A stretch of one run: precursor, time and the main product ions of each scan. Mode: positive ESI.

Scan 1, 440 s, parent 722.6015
104.0336 (6), 105.0411 (13), 599.5717 (3), 600.5349 (4), 601.5304 (3), 685.4405 (4), 719.6616 (10), 720.5905 (3), 720.6630 (5), 722.6009 (100)

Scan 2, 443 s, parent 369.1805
121.0376 (36), 123.0150 (40), 181.0624 (63), 183.0423 (32), 197.0600 (28), 237.0956 (100), 239.0827 (28), 367.1312 (27), 367.1664 (46), 369.1828 (44)

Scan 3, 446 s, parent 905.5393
567.2153 (56), 568.2179 (22), 569.2138 (18), 570.2162 (6), 626.2291 (35), 627.2368 (100), 628.2383 (43), 629.2355 (38), 630.2377 (11), 905.5392 (81)

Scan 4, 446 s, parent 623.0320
331.9450 (8), 393.9641 (16), 413.9708 (11), 415.9669 (9), 455.9823 (14), 475.9901 (15), 477.9856 (28), 540.0043 (75), 558.0151 (23), 623.0322 (100)

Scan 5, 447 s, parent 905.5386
567.2147 (58), 568.2183 (23), 569.2136 (20), 570.2159 (6), 626.2291 (35), 627.2365 (100), 628.2374 (47), 629.2351 (37), 630.2370 (12), 905.5385 (76)

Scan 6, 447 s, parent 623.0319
393.9637 (16), 413.9716 (9), 415.9659 (10), 455.9828 (14), 475.9889 (14), 477.9852 (27), 540.0038 (73), 541.0048 (9), 558.0160 (24), 623.0311 (100)

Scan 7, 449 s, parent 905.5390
567.2152 (57), 568.2177 (21), 569.2142 (21), 570.2167 (6), 626.2290 (34), 627.2367 (100), 628.2372 (45), 629.2361 (35), 630.2386 (9), 905.5386 (84)

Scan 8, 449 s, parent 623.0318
393.9643 (17), 413.9713 (10), 415.9673 (11), 455.9827 (13), 475.9902 (16), 477.9854 (27), 540.0042 (79), 541.0060 (9), 558.0148 (24), 623.0314 (100)

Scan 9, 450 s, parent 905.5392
567.2157 (54), 568.2183 (20), 569.2140 (20), 570.2171 (6), 626.2298 (34), 627.2366 (100), 628.2373 (44), 629.2353 (35), 630.2374 (10), 905.5391 (73)

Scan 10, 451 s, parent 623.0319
393.9637 (17), 413.9702 (9), 415.9680 (10), 455.9825 (14), 475.9901 (16), 477.9862 (27), 540.0045 (76), 541.0071 (10), 558.0158 (25), 623.0314 (100)

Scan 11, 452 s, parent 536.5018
94.0359 (13), 105.0418 (8), 123.0160 (11), 262.2385 (83), 263.2416 (9), 264.2552 (100), 265.2581 (9), 280.2520 (21), 282.2662 (16), 311.2864 (11)

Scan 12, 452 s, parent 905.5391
567.2143 (56), 568.2175 (21), 569.2132 (19), 570.2158 (6), 626.2287 (35), 627.2365 (100), 628.2371 (46), 629.2351 (37), 630.2374 (11), 905.5380 (83)

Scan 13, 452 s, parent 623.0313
331.9450 (8), 393.9637 (16), 413.9704 (9), 415.9683 (11), 455.9830 (13), 475.9907 (15), 477.9853 (27), 540.0041 (75), 558.0152 (23), 623.0314 (100)

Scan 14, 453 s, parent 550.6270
123.0181 (1), 193.0663 (2), 197.0619 (2), 209.0608 (3), 249.0960 (2), 298.3291 (2), 548.5154 (4), 550.6278 (100)

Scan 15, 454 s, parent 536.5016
94.0339 (8), 96.0512 (8), 133.0754 (7), 256.2480 (8), 262.2397 (100), 263.2422 (22), 264.2547 (95), 265.2593 (14), 280.2516 (12), 282.2675 (13)

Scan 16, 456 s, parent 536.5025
94.0359 (12), 237.0962 (7), 256.2528 (6), 262.2385 (100), 263.2433 (12), 264.2558 (77), 265.2592 (13), 280.2509 (12), 282.2654 (12), 283.2620 (6)

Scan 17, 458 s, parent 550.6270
135.0561 (3), 211.0746 (3), 267.1090 (2), 296.3151 (2), 298.3397 (3), 305.2057 (2), 381.1783 (2), 548.4715 (2), 548.5200 (4), 550.6271 (100)

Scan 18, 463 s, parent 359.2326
313.1082 (5), 359.2317 (100)

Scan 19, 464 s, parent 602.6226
293.2743 (15), 317.3090 (29), 497.5094 (16), 515.5120 (32), 516.5191 (17), 599.5308 (27), 599.6210 (15), 600.5425 (31), 600.6100 (28), 602.6224 (100)

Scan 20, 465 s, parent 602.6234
317.3105 (16), 319.2861 (15), 320.2866 (20), 515.5156 (40), 516.5165 (16), 599.5369 (28), 599.6306 (18), 600.5558 (30), 600.6128 (24), 602.6256 (100)

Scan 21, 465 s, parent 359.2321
357.2558 (4), 359.2331 (100)

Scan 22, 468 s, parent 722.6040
104.0357 (6), 105.0414 (15), 197.0590 (3), 599.5828 (3), 600.5289 (6), 685.4385 (9), 719.6534 (6), 720.5888 (3), 720.6614 (7), 722.6027 (100)

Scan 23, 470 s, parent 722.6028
104.0341 (8), 105.0422 (15), 599.5850 (4), 600.5262 (7), 685.4384 (9), 686.4419 (4), 719.6508 (6), 719.6885 (4), 720.6602 (8), 722.6015 (100)

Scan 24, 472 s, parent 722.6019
104.0343 (8), 105.0420 (13), 495.2567 (2), 600.5280 (5), 603.5292 (3), 685.4365 (10), 719.6533 (5), 720.5991 (5), 720.6726 (5), 722.6013 (100)

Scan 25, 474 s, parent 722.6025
104.0345 (3), 105.0420 (12), 599.5743 (3), 600.5244 (5), 601.5257 (3), 685.4357 (11), 686.4370 (5), 719.6600 (9), 720.6578 (8), 722.6006 (100)

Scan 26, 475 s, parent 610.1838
149.0223 (19), 167.0344 (40), 221.0704 (18), 239.0806 (68), 284.9986 (39), 299.0496 (69), 355.0610 (100), 356.0627 (39), 357.0587 (33), 418.9913 (30)

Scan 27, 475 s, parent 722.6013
105.0420 (17), 551.3239 (11), 600.5251 (8), 607.3929 (7), 663.4530 (8), 685.4368 (91), 686.4423 (27), 719.6584 (8), 720.6606 (10), 722.6028 (100)

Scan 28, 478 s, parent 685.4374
600.5255 (1), 685.4373 (100)

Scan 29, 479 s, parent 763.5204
101.0423 (100), 102.0461 (8), 117.0424 (2), 760.6241 (3), 760.7036 (15), 761.6064 (2), 761.7158 (13)

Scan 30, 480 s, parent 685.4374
684.6681 (1), 685.4373 (100)

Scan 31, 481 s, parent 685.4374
684.6636 (1), 685.4375 (100)

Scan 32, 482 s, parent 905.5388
567.2148 (44), 568.2174 (16), 569.2128 (12), 570.2173 (4), 626.2302 (29), 627.2361 (100), 628.2377 (45), 629.2356 (38), 630.2389 (10), 905.5408 (69)

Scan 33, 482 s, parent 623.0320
393.9637 (15), 413.9702 (10), 455.9830 (12), 475.9897 (14), 477.9858 (28), 540.0038 (67), 541.0051 (10), 558.0138 (21), 621.5088 (10), 623.0314 (100)

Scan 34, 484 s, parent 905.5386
567.2149 (43), 568.2173 (16), 569.2123 (14), 570.2133 (5), 626.2289 (27), 627.2371 (100), 628.2384 (43), 629.2368 (34), 630.2387 (9), 905.5380 (61)

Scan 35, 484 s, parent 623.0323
393.9631 (17), 413.9711 (13), 455.9811 (15), 475.9911 (15), 477.9870 (27), 540.0047 (80), 541.0071 (13), 558.0146 (30), 621.5069 (10), 623.0309 (100)

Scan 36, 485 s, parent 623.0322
393.9639 (16), 415.9661 (11), 455.9836 (11), 475.9902 (16), 477.9860 (30), 540.0044 (81), 541.0063 (11), 558.0164 (24), 621.5037 (11), 623.0311 (100)

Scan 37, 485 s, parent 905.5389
567.2136 (45), 568.2162 (13), 569.2142 (13), 570.2169 (6), 626.2284 (28), 627.2367 (100), 628.2361 (41), 629.2363 (37), 630.2397 (11), 905.5369 (57)

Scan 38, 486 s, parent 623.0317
331.9428 (11), 393.9634 (18), 413.9703 (10), 415.9655 (10), 455.9830 (14), 475.9893 (20), 477.9847 (30), 540.0035 (79), 558.0145 (27), 623.0318 (100)

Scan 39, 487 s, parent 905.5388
567.2154 (38), 568.2181 (10), 569.2097 (11), 570.2186 (4), 626.2276 (29), 627.2369 (100), 628.2383 (37), 629.2349 (35), 630.2361 (9), 905.5381 (53)

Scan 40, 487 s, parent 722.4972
495.2625 (9), 496.2675 (3), 551.3281 (11), 552.3287 (4), 607.3914 (9), 608.3946 (4), 663.4543 (6), 664.4581 (2), 685.4373 (100), 686.4408 (24)

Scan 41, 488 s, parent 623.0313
331.9442 (10), 393.9645 (23), 413.9711 (12), 415.9680 (10), 455.9820 (14), 475.9885 (16), 477.9863 (31), 540.0045 (83), 558.0145 (28), 623.0314 (100)

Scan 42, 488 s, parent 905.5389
567.2141 (36), 568.2181 (15), 569.2096 (13), 570.2153 (4), 626.2289 (28), 627.2377 (100), 628.2384 (41), 629.2357 (34), 630.2371 (12), 905.5377 (60)

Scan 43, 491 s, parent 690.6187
169.0414 (2), 330.3033 (3), 406.3184 (3), 600.5252 (5), 600.5818 (2), 687.4435 (14), 688.4459 (3), 688.5414 (2), 688.6182 (100), 690.6170 (50)

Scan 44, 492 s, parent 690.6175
155.0293 (3), 330.3073 (3), 600.5261 (4), 618.5414 (5), 687.4424 (11), 687.6104 (3), 687.6809 (3), 688.4423 (3), 688.6177 (100), 690.6172 (48)

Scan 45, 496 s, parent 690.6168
169.0459 (3), 330.3080 (2), 406.3214 (2), 600.5278 (2), 601.5258 (2), 687.4432 (8), 687.6451 (2), 688.4457 (3), 688.6182 (100), 690.6197 (47)

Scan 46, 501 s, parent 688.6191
168.0358 (3), 330.3040 (4), 599.5740 (3), 600.5341 (3), 685.4380 (38), 685.6703 (4), 686.4393 (28), 686.6182 (4), 686.6730 (7), 688.6176 (100)

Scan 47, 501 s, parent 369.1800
123.0172 (39), 124.9967 (49), 179.0822 (43), 181.0617 (56), 183.0417 (47), 195.0796 (58), 209.0595 (60), 223.0782 (100), 237.0931 (66), 311.1740 (46)

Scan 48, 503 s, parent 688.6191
168.0355 (4), 599.5798 (4), 600.5247 (5), 618.5341 (3), 685.4346 (33), 685.6682 (4), 686.4407 (27), 686.6229 (4), 686.6697 (6), 688.6170 (100)

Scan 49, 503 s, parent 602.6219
135.0937 (14), 293.2721 (15), 317.3093 (29), 320.2903 (18), 497.5018 (15), 515.5192 (28), 599.5947 (15), 600.5493 (22), 600.6093 (20), 602.6225 (100)

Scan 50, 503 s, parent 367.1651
123.0157 (88), 179.0458 (43), 181.0631 (95), 209.0589 (41), 235.1140 (35), 237.0948 (100), 277.1229 (36), 295.1389 (37), 307.1073 (38), 365.1461 (50)

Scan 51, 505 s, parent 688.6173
599.5742 (4), 600.5272 (3), 618.5402 (3), 685.4376 (30), 685.6142 (2), 685.6680 (4), 686.4404 (25), 686.5866 (2), 686.6688 (6), 688.6190 (100)

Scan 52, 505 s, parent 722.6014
104.0327 (4), 105.0426 (10), 551.3236 (3), 600.5231 (3), 685.4363 (33), 686.4401 (9), 719.6548 (5), 720.5859 (3), 720.6680 (6), 722.6011 (100)

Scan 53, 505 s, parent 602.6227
81.0377 (14), 83.0545 (15), 293.2711 (25), 317.3111 (37), 333.3057 (16), 515.5164 (42), 516.5189 (19), 600.5410 (17), 600.6033 (26), 602.6212 (100)

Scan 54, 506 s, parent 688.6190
330.3051 (3), 599.5743 (3), 600.5289 (3), 619.5461 (2), 685.4387 (31), 685.6670 (4), 686.4388 (23), 686.6354 (4), 686.6771 (5), 688.6183 (100)

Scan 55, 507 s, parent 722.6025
104.0346 (5), 105.0415 (10), 600.5239 (4), 602.5338 (3), 685.4353 (27), 686.4398 (10), 719.6597 (5), 720.5746 (4), 720.6664 (5), 722.6019 (100)

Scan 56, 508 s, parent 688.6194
169.0442 (2), 359.0227 (2), 599.5740 (3), 600.5269 (3), 618.5352 (2), 685.4373 (33), 685.6729 (4), 686.4407 (20), 686.6805 (6), 688.6184 (100)

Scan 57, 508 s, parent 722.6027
104.0345 (11), 105.0415 (10), 551.3239 (3), 600.5197 (6), 601.5295 (4), 685.4372 (34), 686.4450 (8), 720.5729 (5), 720.6572 (5), 722.6020 (100)

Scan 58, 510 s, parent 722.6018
104.0345 (8), 105.0408 (12), 600.5264 (5), 601.5338 (3), 685.4386 (26), 686.4414 (6), 719.6572 (6), 720.6296 (4), 720.6749 (5), 722.6025 (100)

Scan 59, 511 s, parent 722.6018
104.0340 (9), 105.0428 (14), 600.5214 (3), 601.5300 (3), 602.5233 (4), 685.4335 (20), 686.4380 (5), 719.6503 (6), 720.6749 (6), 722.6025 (100)

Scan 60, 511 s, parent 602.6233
83.0549 (10), 135.0920 (16), 289.2755 (11), 293.2697 (13), 317.3095 (41), 318.3152 (11), 515.5170 (35), 599.6116 (12), 600.6028 (24), 602.6206 (100)

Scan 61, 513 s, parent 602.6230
135.0948 (16), 293.2720 (18), 295.1409 (14), 317.3118 (38), 361.3352 (16), 515.5171 (31), 516.5156 (20), 600.5495 (21), 600.6032 (27), 602.6200 (100)

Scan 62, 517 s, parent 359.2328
268.2816 (5), 357.2518 (5), 359.2327 (100)

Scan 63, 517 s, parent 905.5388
567.2161 (13), 568.2169 (6), 569.2172 (5), 591.2619 (1), 626.2302 (19), 627.2372 (100), 628.2394 (42), 629.2362 (36), 630.2379 (11), 905.5392 (15)

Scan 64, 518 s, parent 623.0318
331.9455 (12), 393.9625 (18), 415.9657 (10), 455.9843 (16), 475.9911 (21), 477.9859 (31), 540.0043 (82), 541.0075 (12), 558.0164 (29), 623.0325 (100)

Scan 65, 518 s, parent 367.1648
123.0169 (65), 179.0455 (41), 181.0646 (44), 193.0646 (48), 197.0634 (45), 237.0950 (100), 295.1379 (48), 305.1261 (41), 365.1895 (98), 367.1614 (85)

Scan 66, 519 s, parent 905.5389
567.2145 (15), 568.2213 (5), 569.2156 (5), 626.2303 (19), 627.2366 (100), 628.2396 (41), 629.2354 (38), 630.2361 (11), 631.2410 (2), 905.5368 (14)

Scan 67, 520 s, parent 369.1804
123.0168 (94), 183.0406 (45), 197.0589 (54), 237.0929 (100), 251.1145 (55), 309.1629 (44), 324.3133 (54), 367.1653 (46), 367.3702 (45), 369.1834 (63)

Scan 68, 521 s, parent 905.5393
567.2145 (13), 568.2174 (6), 569.2148 (5), 570.2161 (2), 626.2297 (19), 627.2376 (100), 628.2396 (47), 629.2351 (40), 630.2386 (9), 905.5385 (17)

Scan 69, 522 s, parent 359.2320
358.3568 (7), 359.1969 (5), 359.2330 (100)

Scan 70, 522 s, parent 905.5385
567.2141 (16), 568.2192 (5), 569.2161 (5), 626.2290 (16), 627.2372 (100), 628.2393 (40), 629.2354 (35), 630.2394 (10), 631.2435 (2), 905.5393 (16)

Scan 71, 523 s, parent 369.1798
123.0164 (100), 137.0331 (41), 179.0466 (43), 183.0431 (54), 197.0587 (45), 209.0581 (60), 237.0937 (68), 255.1057 (56), 367.1970 (50), 367.2342 (49)

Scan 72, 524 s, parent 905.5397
567.2145 (15), 568.2198 (6), 569.2150 (6), 591.2556 (2), 626.2292 (23), 627.2368 (100), 628.2385 (48), 629.2360 (40), 630.2386 (13), 905.5369 (15)

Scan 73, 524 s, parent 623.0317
331.9447 (10), 393.9623 (18), 413.9700 (14), 455.9828 (14), 475.9898 (16), 477.9848 (29), 540.0049 (79), 541.0062 (12), 558.0158 (26), 623.0321 (100)

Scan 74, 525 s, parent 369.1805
123.0156 (100), 137.0294 (32), 165.0308 (30), 193.0679 (32), 197.0621 (40), 209.0612 (54), 223.0798 (48), 237.0942 (40), 367.1681 (55), 367.1963 (53)

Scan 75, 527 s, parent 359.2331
91.0250 (7), 359.2306 (100)

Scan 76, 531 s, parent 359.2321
123.0151 (5), 357.1691 (5), 359.2297 (100)

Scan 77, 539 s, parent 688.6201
237.0970 (2), 406.3211 (3), 599.5800 (3), 600.5255 (2), 618.5425 (2), 685.4391 (14), 685.6647 (5), 686.4429 (10), 686.6617 (5), 688.6183 (100)

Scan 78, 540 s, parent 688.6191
406.3158 (3), 599.5724 (2), 600.5259 (2), 618.5356 (2), 685.4377 (14), 685.6637 (5), 686.4409 (8), 686.6222 (2), 686.6793 (5), 688.6176 (100)

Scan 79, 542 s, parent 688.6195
330.3093 (3), 599.5810 (2), 600.5261 (3), 602.5282 (3), 618.5356 (2), 685.4368 (14), 685.6786 (3), 686.4398 (8), 686.6649 (6), 688.6193 (100)

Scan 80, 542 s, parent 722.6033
104.0342 (4), 105.0422 (12), 600.5228 (5), 602.5261 (2), 685.4388 (18), 686.4372 (3), 719.6443 (5), 720.5901 (3), 720.6644 (4), 722.6025 (100)

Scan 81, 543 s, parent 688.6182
168.0355 (2), 406.3271 (2), 600.5283 (4), 618.5327 (3), 685.4383 (15), 685.6591 (3), 686.4428 (11), 686.5920 (2), 686.6707 (4), 688.6197 (100)

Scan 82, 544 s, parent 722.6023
104.0359 (3), 105.0414 (7), 599.5767 (4), 600.5276 (5), 601.5397 (3), 685.4338 (8), 686.4487 (4), 719.6515 (3), 720.6667 (7), 722.6018 (100)

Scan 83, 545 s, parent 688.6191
168.0352 (2), 599.5751 (3), 600.5312 (2), 618.5330 (3), 685.4363 (14), 685.6709 (5), 686.4417 (9), 686.6256 (3), 686.6790 (4), 688.6185 (100)

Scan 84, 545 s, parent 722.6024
104.0340 (7), 105.0421 (12), 599.5772 (3), 600.5233 (4), 685.4351 (13), 686.4438 (2), 719.6551 (3), 720.5883 (4), 720.6558 (3), 722.6003 (100)

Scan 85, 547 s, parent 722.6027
104.0338 (10), 105.0421 (16), 600.5273 (5), 602.5298 (3), 685.4337 (10), 686.4402 (3), 719.6527 (4), 720.5979 (2), 720.6743 (3), 722.6022 (100)

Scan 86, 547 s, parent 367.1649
123.0160 (100), 181.0625 (61), 195.0818 (57), 209.0621 (54), 221.0636 (59), 221.1027 (47), 237.0943 (85), 307.1389 (91), 309.1622 (42), 365.1800 (89)

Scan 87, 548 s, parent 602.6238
135.0918 (9), 293.2699 (13), 317.3123 (25), 320.2849 (25), 515.5158 (38), 599.6016 (14), 599.6313 (15), 600.5552 (10), 600.6063 (22), 602.6217 (100)

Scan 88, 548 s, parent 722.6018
104.0340 (6), 105.0419 (12), 600.5262 (6), 601.5280 (3), 685.4381 (11), 686.4487 (2), 719.6568 (5), 720.6060 (4), 720.6732 (4), 722.6024 (100)

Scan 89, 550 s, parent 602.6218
123.0162 (14), 137.0322 (13), 293.2739 (17), 317.3101 (25), 320.2862 (23), 515.5184 (33), 516.5212 (17), 600.5641 (28), 600.6068 (36), 602.6233 (100)

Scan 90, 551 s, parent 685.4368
168.0378 (9), 330.3116 (7), 406.3159 (6), 599.5734 (11), 600.5208 (11), 600.5770 (13), 618.5372 (6), 682.6453 (10), 683.6415 (10), 685.4347 (100)

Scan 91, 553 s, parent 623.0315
331.9457 (9), 393.9626 (18), 413.9703 (10), 415.9687 (11), 455.9832 (16), 475.9883 (18), 477.9852 (31), 540.0038 (79), 558.0175 (27), 623.0312 (100)

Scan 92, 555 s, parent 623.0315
331.9439 (9), 393.9639 (18), 413.9721 (11), 415.9671 (12), 455.9841 (15), 475.9895 (20), 477.9858 (28), 540.0029 (77), 558.0153 (25), 623.0322 (100)

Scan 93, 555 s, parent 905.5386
355.0585 (6), 567.2142 (42), 568.2178 (19), 569.2126 (20), 626.2275 (29), 627.2363 (100), 628.2366 (46), 629.2325 (38), 630.2345 (8), 905.5396 (61)

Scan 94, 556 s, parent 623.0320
331.9442 (9), 393.9644 (20), 413.9708 (11), 415.9668 (10), 455.9821 (14), 475.9915 (19), 477.9845 (34), 540.0037 (79), 558.0158 (23), 623.0317 (100)

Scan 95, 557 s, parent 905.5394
567.2137 (49), 568.2209 (17), 569.2154 (16), 570.2175 (9), 626.2274 (28), 627.2347 (100), 628.2388 (43), 629.2345 (37), 630.2360 (16), 905.5360 (75)

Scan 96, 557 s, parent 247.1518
80.9165 (5), 124.0612 (100), 125.0623 (9), 136.0378 (6), 148.0631 (11), 163.0776 (7), 165.0916 (10)

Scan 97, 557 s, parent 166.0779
83.0281 (8), 107.0323 (9), 109.0468 (4), 110.0588 (4), 121.0539 (4), 123.0638 (11), 124.0611 (100), 125.0642 (13), 148.0630 (5), 149.0486 (4)

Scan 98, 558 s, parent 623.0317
331.9452 (10), 393.9637 (18), 413.9696 (12), 415.9658 (12), 455.9836 (16), 475.9900 (20), 477.9854 (33), 540.0034 (80), 558.0127 (23), 623.0312 (100)

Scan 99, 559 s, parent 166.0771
83.0288 (17), 106.0376 (5), 107.0356 (4), 123.0649 (11), 124.0612 (100), 125.0456 (6), 125.0603 (11), 126.0490 (7), 136.0745 (5), 149.0520 (4)

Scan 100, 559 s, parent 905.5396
567.2142 (59), 568.2198 (23), 569.2134 (14), 570.2156 (6), 626.2294 (33), 627.2375 (100), 628.2369 (54), 629.2344 (39), 630.2401 (10), 905.5376 (79)

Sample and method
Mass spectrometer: impact HD
Study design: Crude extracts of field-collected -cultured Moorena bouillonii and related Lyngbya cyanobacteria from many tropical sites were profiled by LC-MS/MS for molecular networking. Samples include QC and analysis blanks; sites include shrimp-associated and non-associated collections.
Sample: run type: blank
Study: Moorena bouillonii extracts
